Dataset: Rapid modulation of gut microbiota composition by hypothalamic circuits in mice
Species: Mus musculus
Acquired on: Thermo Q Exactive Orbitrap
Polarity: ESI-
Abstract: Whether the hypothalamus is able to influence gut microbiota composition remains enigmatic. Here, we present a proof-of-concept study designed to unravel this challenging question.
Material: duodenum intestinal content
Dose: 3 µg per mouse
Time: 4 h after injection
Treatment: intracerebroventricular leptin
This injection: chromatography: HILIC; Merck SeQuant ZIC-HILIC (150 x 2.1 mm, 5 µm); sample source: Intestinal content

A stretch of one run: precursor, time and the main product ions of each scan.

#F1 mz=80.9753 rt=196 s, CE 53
strong (>30%): 73.4372 68.1181 53.7019

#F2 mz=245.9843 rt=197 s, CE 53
strong (>30%): 61.9883
weak (<5%): 91.9896

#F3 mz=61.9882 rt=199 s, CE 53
strong (>30%): 61.9883

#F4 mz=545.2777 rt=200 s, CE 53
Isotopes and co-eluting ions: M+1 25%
strong (>30%): 96.9611 545.2783 79.9577
medium (5-30%): 80.9657
weak (<5%): 95.9533

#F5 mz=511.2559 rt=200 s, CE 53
strong (>30%): 79.9578 511.2541
medium (5-30%): 80.9657 106.9821 124.0089
weak (<5%): 91.9886 80.9572

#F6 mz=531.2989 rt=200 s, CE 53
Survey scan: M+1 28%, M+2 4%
strong (>30%): 96.9611 531.3000 79.9577
medium (5-30%): 95.9532
weak (<5%): 59.0359 80.9655

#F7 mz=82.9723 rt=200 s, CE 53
strong (>30%): 75.0053 61.4702

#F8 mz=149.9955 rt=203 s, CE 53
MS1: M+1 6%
strong (>30%): 149.9955 91.9907
medium (5-30%): 106.0060 70.2894 105.3440 107.7118

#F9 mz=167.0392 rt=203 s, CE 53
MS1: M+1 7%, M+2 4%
strong (>30%): 80.9656
medium (5-30%): 68.9958 91.9937
weak (<5%): 91.9876 79.9577

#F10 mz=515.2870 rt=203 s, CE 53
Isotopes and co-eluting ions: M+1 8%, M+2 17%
strong (>30%): 515.2849 79.9578
medium (5-30%): 81.9536 80.9657 106.9819 407.2821 96.9615
weak (<5%): 124.0090 80.9577 91.9935

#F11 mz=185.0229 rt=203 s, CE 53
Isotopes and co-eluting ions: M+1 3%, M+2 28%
strong (>30%): 68.9959 91.9895 133.2148 154.5692 118.3748
medium (5-30%): 97.2249 102.1784 142.0783 78.6630 58.1415 55.8247 58.5127 79.6281

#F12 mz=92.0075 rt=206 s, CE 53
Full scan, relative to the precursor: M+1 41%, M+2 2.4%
strong (>30%): 89.9025 63.8679 87.7965 84.4464 50.2289 50.7847 50.1522

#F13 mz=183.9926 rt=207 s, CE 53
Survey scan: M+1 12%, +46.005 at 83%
strong (>30%): 68.9958 69.9992
medium (5-30%): 113.9905 91.9916 112.9875

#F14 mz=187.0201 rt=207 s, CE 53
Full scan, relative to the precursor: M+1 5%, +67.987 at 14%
strong (>30%): 98.5136 70.0338 67.0092 77.6167 84.7872

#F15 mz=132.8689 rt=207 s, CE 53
strong (>30%): 68.9958 132.8692
medium (5-30%): 112.9874 115.0050

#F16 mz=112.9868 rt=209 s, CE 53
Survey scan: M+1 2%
strong (>30%): 68.9958
weak (<5%): 112.9871

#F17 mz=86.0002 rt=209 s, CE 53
strong (>30%): 86.0002
weak (<5%): 53.0862 65.2707 73.0364 80.1136 50.1358

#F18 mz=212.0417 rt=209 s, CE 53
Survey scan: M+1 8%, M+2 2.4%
strong (>30%): 61.9884
weak (<5%): 91.9903

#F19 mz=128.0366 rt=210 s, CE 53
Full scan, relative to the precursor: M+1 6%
strong (>30%): 91.9935 128.0369 91.9872
medium (5-30%): 101.0635

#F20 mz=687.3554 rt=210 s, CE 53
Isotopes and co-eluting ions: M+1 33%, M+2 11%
strong (>30%): 79.9578 498.2901
medium (5-30%): 80.9660 106.9826
weak (<5%): 91.9933 659.5848 273.8570 96.9873 116.0455

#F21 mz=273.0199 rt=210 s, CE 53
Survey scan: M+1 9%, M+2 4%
strong (>30%): 68.9958 89.0250
medium (5-30%): 112.9872 91.9904 267.7285 243.1709 182.9881 62.0932 92.1189

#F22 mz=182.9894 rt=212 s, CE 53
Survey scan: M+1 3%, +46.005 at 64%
strong (>30%): 68.9958
medium (5-30%): 112.9870

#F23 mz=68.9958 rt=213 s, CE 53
strong (>30%): 64.8412 67.3298 51.2766 59.9607

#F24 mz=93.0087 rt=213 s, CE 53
strong (>30%): 93.0105 65.0148
medium (5-30%): 64.0070 69.9425 69.9691 73.9551 61.0822 51.9872

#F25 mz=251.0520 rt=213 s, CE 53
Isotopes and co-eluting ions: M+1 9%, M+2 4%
strong (>30%): 61.9883 102.0571
medium (5-30%): 188.0575 128.0368 59.0137 91.9919 50.0293 152.1992

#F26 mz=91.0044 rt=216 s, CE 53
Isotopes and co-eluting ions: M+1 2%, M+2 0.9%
strong (>30%): 81.5637 70.6190 54.3989 70.0983 50.2571 63.3728 57.8610

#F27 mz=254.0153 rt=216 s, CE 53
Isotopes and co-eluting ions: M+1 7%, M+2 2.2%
strong (>30%): 61.9884
weak (<5%): 91.9889 79.7132 242.4841 113.5912 80.2666 197.4575 124.6830 52.8781 126.9766 53.7998 54.1586 58.7142

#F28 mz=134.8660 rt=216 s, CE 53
strong (>30%): 134.8667
medium (5-30%): 91.9935 89.0252 91.9874 92.0262

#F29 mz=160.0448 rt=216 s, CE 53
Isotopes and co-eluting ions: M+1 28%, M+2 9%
strong (>30%): 91.9895 149.0045 82.8727 61.9884

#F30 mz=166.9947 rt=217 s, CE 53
strong (>30%): 91.9899 68.9959 80.9660
medium (5-30%): 79.9581 72.0357
